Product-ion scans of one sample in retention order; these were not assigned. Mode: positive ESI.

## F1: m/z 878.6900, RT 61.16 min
183.9808 = 19, 577.5373 = 8, 578.5826 = 2, 579.5903 = 8, 605.5786 = 7, 673.6923 = 2, 695.7166 = 3, 737.7150 = 4, 791.5108 = 2, 819.6812 = 100, 820.7005 = 3, 861.7306 = 2.

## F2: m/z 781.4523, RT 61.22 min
339.9796 = 13, 389.3897 = 40, 392.2980 = 3, 407.4269 = 100, 420.3893 = 2, 640.6945 = 3, 656.7305 = 4, 721.5228 = 6, 722.5267 = 4, 764.3513 = 32.

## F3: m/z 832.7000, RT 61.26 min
184.0235 = 84, 185.0034 = 19, 186.0237 = 4, 689.7012 = 7, 690.7147 = 13, 691.6899 = 100, 706.5668 = 3, 745.6000 = 3, 773.5636 = 5, 814.6931 = 3.

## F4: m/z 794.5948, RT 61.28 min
184.0075 = 100, 264.1927 = 9, 521.4987 = 3, 523.5035 = 8, 549.4250 = 4, 614.6369 = 21, 632.6774 = 7, 647.6476 = 5, 648.6376 = 6, 653.5856 = 57, 669.7205 = 5, 670.6461 = 9, 735.5459 = 23, 794.5967 = 8.

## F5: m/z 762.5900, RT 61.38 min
184.0009 = 100, 185.0159 = 27, 185.9953 = 11, 378.2542 = 3, 577.5444 = 32, 621.6151 = 18, 762.5842 = 5.

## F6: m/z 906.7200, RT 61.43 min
184.0206 = 100, 185.0715 = 4, 287.0764 = 3, 592.5399 = 3, 594.5750 = 6, 605.4810 = 8, 607.6544 = 5, 620.6222 = 3, 646.5895 = 9, 765.7881 = 3, 770.7257 = 7, 824.9817 = 3, 847.8589 = 6, 889.7131 = 5.

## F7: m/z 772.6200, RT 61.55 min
183.9884 = 100, 184.9488 = 3, 504.4305 = 4, 600.6815 = 2, 631.5688 = 25, 713.6735 = 4, 729.5583 = 12, 730.4773 = 2, 754.6207 = 3, 772.6252 = 4.

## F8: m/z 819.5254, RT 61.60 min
183.9997 = 77, 184.9861 = 13, 186.0640 = 2, 321.9238 = 11, 445.4591 = 49, 463.4618 = 100, 634.6304 = 9, 673.7542 = 5, 678.7601 = 4, 695.6846 = 5, 759.5663 = 5, 800.8149 = 9, 801.9188 = 8, 802.5712 = 12.

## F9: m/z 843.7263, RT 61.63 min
184.0204 = 100, 459.2094 = 4, 505.2484 = 8, 658.7175 = 3, 680.7624 = 12, 681.7379 = 78, 682.3421 = 3, 719.6957 = 5, 720.7788 = 2, 784.6765 = 3, 785.6805 = 3, 825.7123 = 30, 826.7081 = 3.

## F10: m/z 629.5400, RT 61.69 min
175.0751 = 3, 203.1700 = 3, 264.2798 = 4, 267.2078 = 6, 271.2357 = 9, 289.2186 = 7, 327.2215 = 3, 341.2755 = 100, 342.2802 = 45, 343.2805 = 28, 345.2355 = 27, 555.6154 = 3, 611.4202 = 5, 612.5914 = 4.

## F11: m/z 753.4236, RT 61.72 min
339.9641 = 17, 361.3215 = 39, 362.2537 = 14, 364.2535 = 10, 365.2375 = 8, 379.3596 = 100, 390.2858 = 6, 392.2532 = 51, 393.2710 = 40, 612.5796 = 16, 697.5814 = 20, 710.5286 = 5, 735.6935 = 27, 736.4290 = 33.

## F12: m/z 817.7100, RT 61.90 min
184.0147 = 100, 184.9312 = 5, 632.6862 = 8, 676.6900 = 3, 758.5898 = 3, 799.7487 = 12.

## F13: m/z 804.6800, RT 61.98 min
184.0237 = 100, 184.9952 = 5, 420.3669 = 4, 566.4813 = 2, 605.5975 = 36, 619.5919 = 6, 663.6714 = 12, 745.5377 = 11, 746.5640 = 3, 786.6143 = 4.

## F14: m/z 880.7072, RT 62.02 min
184.0259 = 100, 287.0723 = 3, 579.6721 = 4, 594.6443 = 4, 607.7188 = 3, 621.6131 = 3, 697.7466 = 2, 739.7669 = 5, 793.6363 = 5, 820.7178 = 4, 821.7481 = 19, 862.6315 = 3, 863.5992 = 3.

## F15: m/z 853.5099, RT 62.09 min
184.0365 = 5, 479.5340 = 100, 579.5866 = 3, 711.6968 = 3, 712.6790 = 5, 793.6754 = 54, 794.6833 = 35, 809.7204 = 3, 836.4769 = 100, 837.2124 = 2.

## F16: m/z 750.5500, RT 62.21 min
184.0295 = 12, 359.2692 = 7, 361.2552 = 15, 364.2430 = 100, 365.2054 = 7, 386.2367 = 3, 387.2614 = 41, 387.9448 = 3, 390.2561 = 57, 392.2589 = 22, 609.5690 = 18, 626.6395 = 4, 707.5458 = 4, 732.5697 = 30.

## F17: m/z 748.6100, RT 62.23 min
184.0137 = 100, 184.9937 = 11, 186.0943 = 4, 266.2264 = 2, 364.2414 = 84, 385.2695 = 31, 390.2684 = 5, 563.6437 = 5, 605.6669 = 4, 606.6966 = 2, 607.5894 = 22, 705.6156 = 3, 730.5476 = 17.

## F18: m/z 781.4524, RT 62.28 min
184.0154 = 6, 339.9321 = 13, 389.3770 = 38, 392.2474 = 7, 407.3755 = 100, 420.2706 = 5, 627.6210 = 4, 640.5569 = 8, 656.6747 = 6, 657.6868 = 5, 721.4960 = 14, 722.4952 = 11, 763.7650 = 10, 764.4611 = 26.

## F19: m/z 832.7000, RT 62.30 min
184.0085 = 100, 184.9990 = 19, 185.9898 = 4, 691.6951 = 17, 706.5251 = 4, 773.5514 = 5, 814.9438 = 3.

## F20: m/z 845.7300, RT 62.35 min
184.0099 = 100, 185.0073 = 26, 186.0784 = 8, 505.3047 = 4, 507.2678 = 8, 660.6361 = 23, 704.7156 = 47, 719.5973 = 5, 731.6392 = 4, 787.5598 = 8, 826.9451 = 8, 827.7751 = 35, 828.6782 = 5, 845.7225 = 12.

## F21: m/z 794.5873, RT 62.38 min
184.0218 = 100, 264.2331 = 5, 521.5894 = 5, 523.5219 = 12, 549.6024 = 4, 614.6699 = 10, 632.6308 = 4, 647.7348 = 5, 648.6883 = 6, 653.6003 = 60, 669.6484 = 5, 670.6877 = 8, 735.5673 = 29, 776.4916 = 5.

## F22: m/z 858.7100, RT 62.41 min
184.0048 = 100, 184.9767 = 21, 282.9803 = 21, 474.3647 = 4, 561.5164 = 8, 577.5736 = 9, 599.5616 = 9, 673.5596 = 12, 674.6541 = 4, 696.7329 = 25, 771.5662 = 8, 799.6523 = 6, 840.8862 = 5, 841.7286 = 12.

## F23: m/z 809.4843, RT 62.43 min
184.0083 = 3, 339.9883 = 13, 417.4286 = 43, 435.4445 = 100, 749.5607 = 5, 750.6077 = 2, 791.8189 = 4, 792.4944 = 19.

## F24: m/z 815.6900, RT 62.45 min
184.0032 = 100, 185.0866 = 2, 339.3331 = 2, 392.2701 = 10, 393.2590 = 6, 420.3031 = 2, 423.3579 = 3, 424.3756 = 3, 476.3852 = 13, 477.3828 = 14, 630.5804 = 11, 653.7011 = 2, 756.5582 = 2, 797.7339 = 26.

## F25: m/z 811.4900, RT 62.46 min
183.9953 = 48, 417.4417 = 44, 418.4308 = 35, 419.4287 = 42, 435.4427 = 100, 436.4563 = 86, 437.4464 = 99, 630.6528 = 38, 631.6775 = 22, 648.6340 = 18, 751.5547 = 47, 752.5531 = 26, 793.6616 = 25, 794.4922 = 40.

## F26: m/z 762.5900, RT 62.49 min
184.0282 = 100, 185.0213 = 24, 186.0027 = 10, 378.3076 = 2, 577.5443 = 23, 621.6248 = 9.

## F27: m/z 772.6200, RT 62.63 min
183.9991 = 100, 184.9316 = 3, 194.9541 = 2, 434.3178 = 2, 504.3859 = 4, 600.6062 = 2, 631.5923 = 25, 649.6478 = 3, 713.6221 = 4, 729.5822 = 11, 730.5444 = 3, 754.6461 = 3.

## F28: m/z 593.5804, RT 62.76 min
141.1275 = 24, 155.1305 = 30, 169.1150 = 35, 183.2044 = 25, 197.2200 = 36, 211.2216 = 36, 281.2303 = 67, 297.3435 = 35, 309.3109 = 49, 319.3244 = 60, 337.3375 = 100, 575.7254 = 32, 584.9790 = 71, 585.5942 = 31.

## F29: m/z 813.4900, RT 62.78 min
184.0349 = 86, 207.9668 = 11, 419.4819 = 11, 435.4672 = 7, 436.4594 = 11, 437.4672 = 25, 605.6673 = 7, 606.6387 = 8, 627.5972 = 12, 628.6066 = 100, 753.5821 = 19, 754.6336 = 7, 795.7540 = 25, 796.6029 = 10.

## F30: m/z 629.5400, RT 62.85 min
175.1168 = 3, 201.1207 = 3, 267.1984 = 5, 271.2068 = 10, 289.2456 = 6, 327.2530 = 3, 341.2928 = 100, 342.2906 = 40, 343.2930 = 25, 345.2716 = 25, 346.3659 = 3, 555.6533 = 3, 611.7283 = 5, 612.6584 = 3.

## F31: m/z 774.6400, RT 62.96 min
184.0157 = 100, 184.9473 = 4, 385.3092 = 3, 390.2557 = 17, 589.5732 = 4, 633.5775 = 16, 731.5491 = 11, 756.6589 = 4.

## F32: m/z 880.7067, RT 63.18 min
184.0149 = 100, 282.9531 = 7, 286.9851 = 9, 579.6383 = 19, 581.6306 = 5, 605.6312 = 5, 607.5899 = 9, 621.6036 = 24, 739.8240 = 9, 793.5378 = 12, 821.7614 = 44, 837.7916 = 6, 862.9444 = 6, 863.8151 = 5.

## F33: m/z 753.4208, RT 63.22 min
339.9742 = 13, 361.2724 = 50, 362.2603 = 28, 364.2835 = 19, 365.2495 = 16, 379.3660 = 73, 389.3884 = 8, 390.2781 = 14, 392.2738 = 99, 393.2762 = 100, 612.5816 = 28, 710.5826 = 8, 735.7260 = 47, 736.5470 = 26.

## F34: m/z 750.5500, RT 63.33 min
184.0105 = 8, 266.3104 = 4, 359.2475 = 7, 361.2734 = 15, 364.2474 = 100, 365.2156 = 8, 366.2019 = 4, 387.2469 = 43, 390.2578 = 62, 392.2783 = 25, 609.5989 = 19, 626.5933 = 7, 707.5265 = 5, 732.5635 = 32.

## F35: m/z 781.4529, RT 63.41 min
184.0645 = 5, 339.9794 = 13, 389.3892 = 40, 392.3668 = 9, 407.4082 = 100, 509.5191 = 6, 510.4733 = 7, 640.6937 = 9, 656.6703 = 6, 657.6221 = 5, 721.5269 = 14, 722.5139 = 15, 763.3989 = 8, 764.4216 = 30.

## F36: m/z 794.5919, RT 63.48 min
183.9740 = 100, 521.5051 = 6, 523.4805 = 16, 537.4026 = 4, 549.5433 = 7, 614.7341 = 6, 648.7274 = 6, 653.5440 = 63, 670.7332 = 5, 735.5498 = 40, 736.5726 = 5, 738.6163 = 4, 776.5394 = 6, 777.5699 = 3.

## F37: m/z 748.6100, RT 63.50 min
183.9856 = 100, 184.9491 = 14, 185.9829 = 5, 266.3170 = 3, 364.2345 = 88, 385.2504 = 32, 390.2587 = 6, 563.5804 = 4, 605.5583 = 3, 606.5745 = 3, 607.5638 = 24, 705.5716 = 4, 730.5242 = 17.

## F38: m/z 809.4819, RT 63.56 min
184.0117 = 19, 339.9580 = 11, 417.4310 = 42, 435.4266 = 100, 537.5745 = 4, 625.5480 = 5, 626.5756 = 3, 628.6730 = 4, 629.7001 = 3, 684.6943 = 6, 685.6839 = 3, 749.5463 = 33, 750.5808 = 21, 792.3303 = 23.

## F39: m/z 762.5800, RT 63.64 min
184.0250 = 100, 185.0282 = 26, 186.0540 = 10, 378.2470 = 3, 577.5601 = 36, 621.6010 = 6.

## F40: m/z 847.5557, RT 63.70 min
183.9983 = 53, 184.9600 = 9, 321.9412 = 13, 473.5023 = 62, 491.4953 = 100, 492.2058 = 3, 575.6168 = 3, 576.5104 = 2, 662.6458 = 13, 787.6648 = 2, 828.7629 = 7, 829.8871 = 10, 830.6371 = 10, 847.5629 = 6.

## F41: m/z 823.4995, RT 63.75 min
184.0427 = 34, 339.9350 = 12, 431.4650 = 48, 449.4443 = 100, 549.5279 = 14, 550.5078 = 10, 551.6010 = 17, 552.5589 = 12, 642.7153 = 9, 682.7197 = 8, 763.6299 = 8, 764.6610 = 11, 805.8396 = 11, 806.5524 = 16.

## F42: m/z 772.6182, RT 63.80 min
183.9930 = 100, 185.0824 = 2, 433.2397 = 2, 459.3599 = 2, 504.3091 = 3, 600.5012 = 2, 631.5784 = 22, 713.5302 = 2, 729.5261 = 10, 754.5995 = 3.

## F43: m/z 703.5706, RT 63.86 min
183.9971 = 100, 339.2854 = 4, 340.2758 = 5, 364.2682 = 15, 365.2784 = 14, 685.6223 = 20.

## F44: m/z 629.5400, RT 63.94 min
163.0980 = 3, 201.1625 = 3, 203.0792 = 3, 267.2722 = 4, 271.2165 = 10, 289.3114 = 8, 327.3334 = 3, 341.2852 = 100, 342.2804 = 41, 343.2987 = 25, 345.2707 = 29, 555.6380 = 3, 611.5654 = 7, 612.5522 = 4.

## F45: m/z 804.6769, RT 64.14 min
184.0224 = 100, 184.8677 = 4, 420.3094 = 4, 522.4786 = 4, 533.5191 = 6, 547.5582 = 4, 559.5701 = 3, 605.5629 = 40, 619.6748 = 8, 663.7185 = 3, 745.6128 = 10, 746.5964 = 4, 786.7942 = 6, 787.7731 = 4.

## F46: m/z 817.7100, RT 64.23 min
184.0234 = 100, 185.0502 = 6, 495.5511 = 6, 496.4632 = 12, 549.6216 = 3, 550.5774 = 7, 572.4914 = 3, 632.6267 = 18, 676.6495 = 8, 758.5920 = 8, 759.6288 = 9, 799.7418 = 15, 800.7848 = 15, 801.7810 = 3.

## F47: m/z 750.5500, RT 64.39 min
184.0311 = 7, 185.0045 = 3, 359.2338 = 6, 361.2655 = 13, 364.2443 = 100, 365.2375 = 8, 366.2488 = 4, 387.2744 = 45, 390.2470 = 56, 392.2983 = 24, 609.5521 = 17, 626.6144 = 6, 707.5261 = 4, 732.6012 = 33.

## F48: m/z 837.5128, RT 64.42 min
339.9668 = 10, 445.4796 = 51, 463.4782 = 100, 652.5670 = 6, 778.6604 = 4, 820.3894 = 14.

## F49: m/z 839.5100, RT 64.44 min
339.9597 = 13, 445.4749 = 50, 446.4711 = 36, 447.4736 = 57, 463.4579 = 99, 464.4862 = 76, 465.4679 = 100, 565.5053 = 12, 654.5936 = 60, 658.6349 = 16, 779.6409 = 37, 780.6598 = 53, 821.6704 = 14, 822.5009 = 31.

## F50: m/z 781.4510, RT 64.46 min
184.0067 = 13, 339.9700 = 12, 389.4018 = 41, 392.2792 = 15, 393.2701 = 11, 407.3772 = 100, 420.4165 = 8, 510.4774 = 7, 627.5902 = 9, 640.5953 = 19, 721.5039 = 22, 722.5209 = 22, 763.8030 = 13, 764.4776 = 28.

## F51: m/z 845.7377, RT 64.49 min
184.0202 = 100, 184.9454 = 6, 459.3563 = 4, 505.3120 = 3, 507.3582 = 4, 573.5522 = 5, 574.6010 = 6, 576.5514 = 5, 660.6804 = 16, 719.6357 = 5, 786.6452 = 5, 787.7031 = 3, 827.7430 = 17, 828.8078 = 8.

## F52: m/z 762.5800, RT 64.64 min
184.0149 = 100, 185.0077 = 27, 186.0033 = 10, 378.3179 = 4, 577.5488 = 43, 621.6716 = 5.

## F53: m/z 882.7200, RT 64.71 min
184.0345 = 100, 282.9596 = 22, 287.0457 = 15, 536.4571 = 19, 537.5458 = 10, 601.5983 = 13, 611.5372 = 11, 622.5015 = 70, 623.5533 = 36, 795.5626 = 22, 796.5642 = 10, 823.7814 = 28, 864.5321 = 10, 865.6843 = 83.

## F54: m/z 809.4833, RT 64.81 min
184.0030 = 39, 339.9857 = 13, 417.4130 = 40, 435.4344 = 100, 535.4886 = 14, 536.4995 = 13, 537.4965 = 25, 538.5242 = 24, 549.4774 = 12, 550.5084 = 15, 749.5346 = 73, 750.5406 = 60, 791.8644 = 11, 792.5714 = 25.

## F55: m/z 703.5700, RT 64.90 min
184.0125 = 100, 339.2961 = 3, 340.2635 = 4, 364.2346 = 16, 365.2507 = 15, 685.6193 = 21.

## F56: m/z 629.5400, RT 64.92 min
201.1066 = 2, 267.2544 = 5, 270.3109 = 3, 271.2482 = 9, 289.2593 = 9, 327.2574 = 3, 339.2323 = 3, 341.2783 = 100, 342.2829 = 36, 343.2773 = 23, 345.2526 = 24, 555.6388 = 3, 611.5132 = 5, 612.5930 = 3.

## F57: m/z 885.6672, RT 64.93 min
124.9988 = 2, 184.0719 = 95, 185.0756 = 9, 283.0169 = 22, 603.5312 = 4, 885.6654 = 100.

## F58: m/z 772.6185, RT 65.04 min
183.9982 = 100, 185.0101 = 2, 195.0732 = 2, 433.2495 = 3, 459.2765 = 3, 460.2917 = 3, 504.4523 = 3, 578.5320 = 3, 600.6190 = 4, 631.6161 = 21, 713.6110 = 4, 729.5958 = 17, 730.5760 = 3, 754.5742 = 3.

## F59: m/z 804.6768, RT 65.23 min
183.9981 = 100, 184.8485 = 3, 420.2992 = 6, 533.4926 = 3, 547.5580 = 2, 605.5750 = 40, 619.5500 = 9, 663.6528 = 3, 745.6202 = 12, 746.6174 = 2, 786.7174 = 6, 787.6334 = 3.

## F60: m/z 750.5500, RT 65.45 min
183.9987 = 6, 359.3115 = 6, 361.2535 = 14, 364.2413 = 100, 365.2576 = 4, 366.2478 = 4, 386.2354 = 3, 387.2668 = 44, 390.2606 = 63, 392.2672 = 25, 609.6156 = 17, 626.5276 = 5, 707.6252 = 6, 732.5746 = 33.

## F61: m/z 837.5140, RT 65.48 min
184.0232 = 9, 339.9746 = 10, 445.4662 = 48, 463.4625 = 100, 537.5593 = 4, 563.6108 = 5, 564.4931 = 5, 565.5489 = 5, 651.5851 = 5, 652.5938 = 55, 777.6550 = 19, 778.6696 = 61, 819.7920 = 6, 820.5215 = 11.

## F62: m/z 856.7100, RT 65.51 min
183.9833 = 100, 523.5722 = 4, 535.4710 = 4, 537.6182 = 6, 583.5475 = 4, 592.5442 = 4, 599.6589 = 4, 715.7375 = 4, 769.5232 = 17, 770.5805 = 6, 796.7208 = 5, 797.6340 = 9, 838.7657 = 5, 839.8139 = 13.

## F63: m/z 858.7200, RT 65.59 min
184.0243 = 100, 282.9909 = 24, 549.4931 = 26, 559.5007 = 40, 561.5076 = 17, 573.5454 = 16, 577.5643 = 10, 587.5463 = 25, 599.5394 = 11, 601.6543 = 12, 603.5604 = 61, 673.6097 = 7, 717.8037 = 10, 841.7560 = 40.

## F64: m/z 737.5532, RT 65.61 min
184.1238 = 25, 185.0639 = 20, 263.3116 = 42, 475.3004 = 13, 519.3790 = 20, 591.6809 = 38, 601.5469 = 11, 613.6313 = 44, 663.5374 = 41, 701.6292 = 10, 704.6949 = 13, 719.6952 = 33, 720.6913 = 21, 737.5596 = 100.

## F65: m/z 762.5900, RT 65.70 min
184.0146 = 100, 184.9918 = 25, 186.0195 = 10, 378.3577 = 3, 577.5527 = 34, 621.6740 = 4, 744.5213 = 2.

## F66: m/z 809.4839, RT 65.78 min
184.0185 = 34, 340.0032 = 12, 417.4282 = 41, 435.4433 = 100, 535.4788 = 9, 536.5106 = 9, 537.5045 = 17, 538.5068 = 18, 625.5480 = 11, 626.6268 = 10, 749.5522 = 69, 750.6517 = 55, 791.9229 = 12, 792.6119 = 16.

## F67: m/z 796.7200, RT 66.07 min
184.0445 = 17, 495.4843 = 22, 496.4920 = 58, 497.5020 = 53, 522.5033 = 41, 523.5120 = 60, 524.5186 = 28, 525.5231 = 31, 549.5640 = 20, 550.5494 = 75, 551.5292 = 100, 578.5926 = 20, 579.5744 = 30, 779.7421 = 27.

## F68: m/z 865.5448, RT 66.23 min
339.9644 = 11, 473.4746 = 55, 474.1131 = 3, 491.5029 = 100, 847.8903 = 3, 848.5178 = 10.

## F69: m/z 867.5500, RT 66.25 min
340.0522 = 12, 341.0792 = 5, 342.0485 = 7, 473.5471 = 44, 474.5105 = 32, 475.5425 = 53, 491.5169 = 77, 492.5529 = 59, 493.5402 = 100, 782.6231 = 27, 807.7587 = 8, 808.7484 = 21, 849.7162 = 7, 850.5679 = 19.

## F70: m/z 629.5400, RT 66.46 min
163.0854 = 3, 189.1574 = 3, 203.1251 = 3, 267.2118 = 6, 271.1856 = 10, 289.2410 = 7, 327.2483 = 4, 341.3091 = 100, 342.2857 = 41, 343.3051 = 25, 345.2630 = 25, 555.5289 = 4, 611.4824 = 6, 612.5641 = 3.

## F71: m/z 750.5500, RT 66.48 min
184.1157 = 8, 185.0041 = 3, 359.2380 = 8, 361.2622 = 13, 364.2339 = 100, 365.2429 = 7, 386.3953 = 3, 387.2509 = 46, 390.2488 = 58, 392.2607 = 23, 609.5364 = 21, 626.6462 = 4, 707.5961 = 6, 732.5305 = 29.

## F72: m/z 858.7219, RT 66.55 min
184.0007 = 100, 184.9409 = 3, 282.9579 = 13, 537.4867 = 10, 561.5599 = 3, 577.5925 = 8, 585.5731 = 3, 599.6138 = 8, 603.5952 = 5, 673.6682 = 5, 696.8976 = 3, 771.5876 = 4, 840.9929 = 3, 841.7904 = 16.

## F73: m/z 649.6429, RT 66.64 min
169.1247 = 41, 183.1682 = 39, 197.1721 = 34, 211.1585 = 41, 239.2699 = 56, 293.2296 = 29, 297.2401 = 47, 337.2986 = 52, 339.2737 = 100, 367.2703 = 36, 375.4050 = 84, 593.4662 = 33, 631.6693 = 100, 632.7232 = 63.

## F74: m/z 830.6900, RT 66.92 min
184.0164 = 100, 573.4542 = 9, 574.5604 = 7, 631.4877 = 4, 645.7084 = 3, 647.6259 = 4, 668.6578 = 7, 689.6814 = 33, 705.5776 = 5, 771.6278 = 9, 772.5933 = 5, 812.2658 = 2, 812.8727 = 6, 813.7129 = 7.

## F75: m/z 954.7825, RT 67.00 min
177.8917 = 23, 202.7786 = 19, 414.0500 = 20, 430.0143 = 21, 505.7652 = 22, 568.2845 = 21, 604.5312 = 31, 625.5157 = 53, 626.5099 = 25, 650.5077 = 30, 671.4916 = 41, 672.4957 = 100, 706.1395 = 20, 917.9889 = 22.

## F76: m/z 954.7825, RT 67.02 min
604.5113 = 6, 606.7390 = 10, 609.5446 = 100, 625.5799 = 38, 626.5277 = 62, 627.4651 = 7, 650.0150 = 9, 655.6263 = 13, 671.5638 = 60, 672.6035 = 95, 673.6629 = 21, 695.5482 = 7, 697.5718 = 82, 937.7219 = 98.

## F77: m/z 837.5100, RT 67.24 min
463.4592 = 100, 536.5669 = 19, 537.5504 = 19, 538.5455 = 19, 551.6176 = 22, 563.5343 = 41, 564.6273 = 35, 565.6574 = 32, 578.6093 = 25, 652.6348 = 94, 777.5953 = 35, 778.6581 = 94, 819.7562 = 22, 820.6528 = 19.

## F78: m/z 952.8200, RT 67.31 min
313.2574 = 2, 314.2921 = 2, 603.5903 = 8, 604.5774 = 19, 605.5767 = 21, 651.5942 = 8, 652.5954 = 31, 653.5969 = 37, 917.8572 = 5, 935.8454 = 100.

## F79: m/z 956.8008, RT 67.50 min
609.6207 = 9, 611.5788 = 24, 613.6039 = 2, 625.5730 = 6, 626.6478 = 8, 673.5654 = 14, 674.5447 = 25, 675.5649 = 2, 697.7288 = 2, 699.6772 = 10, 700.7003 = 1, 922.1523 = 2, 939.8539 = 31, 956.8087 = 100.

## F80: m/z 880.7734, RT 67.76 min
311.1880 = 5, 535.5444 = 100, 597.5228 = 31, 598.5226 = 31, 599.5318 = 13, 600.5404 = 10, 609.5577 = 17, 621.5460 = 8, 623.5342 = 28, 624.5480 = 12, 625.5601 = 13, 626.5737 = 11, 821.6832 = 9, 863.7817 = 52.

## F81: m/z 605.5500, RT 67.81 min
135.0170 = 6, 137.0643 = 6, 149.0832 = 7, 247.1911 = 18, 249.2833 = 6, 265.2162 = 100, 266.1980 = 16, 267.2188 = 41, 321.2382 = 20, 323.2697 = 5, 341.2906 = 9, 531.5328 = 22, 549.5247 = 6, 587.7180 = 7.

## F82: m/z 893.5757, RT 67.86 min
339.9833 = 9, 501.5580 = 64, 519.5538 = 100, 876.4411 = 10.

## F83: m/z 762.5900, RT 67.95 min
184.0109 = 100, 185.0177 = 26, 186.0400 = 9, 378.2433 = 3, 577.5111 = 30, 621.6041 = 3, 744.5490 = 3.

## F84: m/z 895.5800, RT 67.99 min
339.9990 = 7, 342.0514 = 7, 501.5505 = 52, 502.5500 = 34, 503.5752 = 58, 519.5807 = 76, 520.5598 = 49, 521.5814 = 100, 550.5333 = 8, 612.5947 = 20, 613.6101 = 15, 635.4921 = 10, 877.6609 = 8, 878.6479 = 28.

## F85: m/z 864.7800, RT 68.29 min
563.5734 = 32, 564.5528 = 94, 565.5519 = 100, 577.5665 = 22, 578.5781 = 61, 579.5768 = 71, 589.5775 = 14, 590.5666 = 48, 591.5688 = 65, 592.5757 = 11, 593.5717 = 11, 604.6044 = 14, 605.5887 = 19, 847.8430 = 51.

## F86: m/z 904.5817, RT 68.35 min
577.5728 = 14, 579.6166 = 4, 603.5602 = 46, 604.5741 = 12, 605.6540 = 100, 606.6313 = 3, 631.6805 = 9, 648.7095 = 3, 768.6537 = 6, 819.6390 = 5, 845.8302 = 6, 869.8411 = 2, 886.7963 = 4, 887.8293 = 31.

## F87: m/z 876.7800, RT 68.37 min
551.6310 = 11, 552.5565 = 21, 553.5239 = 18, 575.5411 = 20, 576.5162 = 21, 577.5533 = 100, 578.5521 = 18, 579.5579 = 17, 602.5729 = 31, 603.5751 = 76, 604.5810 = 10, 605.5663 = 17, 841.8304 = 13, 859.8116 = 80.

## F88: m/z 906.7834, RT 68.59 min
574.5696 = 7, 579.5926 = 5, 604.6060 = 17, 605.5461 = 45, 606.6264 = 61, 607.5707 = 40, 623.5977 = 20, 624.5632 = 8, 625.6268 = 15, 649.5433 = 82, 650.5433 = 23, 847.7069 = 11, 889.7045 = 41, 906.7914 = 100.

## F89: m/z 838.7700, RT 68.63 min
537.5531 = 16, 538.5319 = 34, 539.5289 = 36, 551.5569 = 27, 552.5497 = 39, 553.5515 = 45, 563.5568 = 20, 564.5543 = 79, 565.5509 = 100, 567.5508 = 13, 578.5373 = 24, 579.5643 = 30, 653.6107 = 28, 821.7714 = 20.

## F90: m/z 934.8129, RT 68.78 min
283.0849 = 12, 287.1303 = 15, 589.6946 = 100, 625.5904 = 10, 626.6494 = 11, 635.6406 = 9, 649.6549 = 20, 650.6680 = 13, 651.6028 = 34, 652.5841 = 40, 673.6546 = 11, 674.6158 = 27, 675.6354 = 43, 917.9362 = 81.

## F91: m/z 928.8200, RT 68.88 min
580.5698 = 5, 581.5788 = 5, 601.5304 = 19, 603.5619 = 27, 605.5818 = 8, 606.5585 = 20, 607.5734 = 21, 626.5566 = 8, 627.5321 = 11, 629.5624 = 76, 631.5704 = 13, 655.5467 = 6, 893.8264 = 7, 911.8035 = 100.

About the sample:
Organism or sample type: Homo sapiens
Mass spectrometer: LTQ Orbitrap Velos
Preparation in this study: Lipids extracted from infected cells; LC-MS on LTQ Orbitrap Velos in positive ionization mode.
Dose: MOI 5
Time: 72 h post-infection
Material: cells
Method: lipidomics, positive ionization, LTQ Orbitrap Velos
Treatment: icSARS-CoV delta ORF6 mutant infection
Strain: 2B4
Title: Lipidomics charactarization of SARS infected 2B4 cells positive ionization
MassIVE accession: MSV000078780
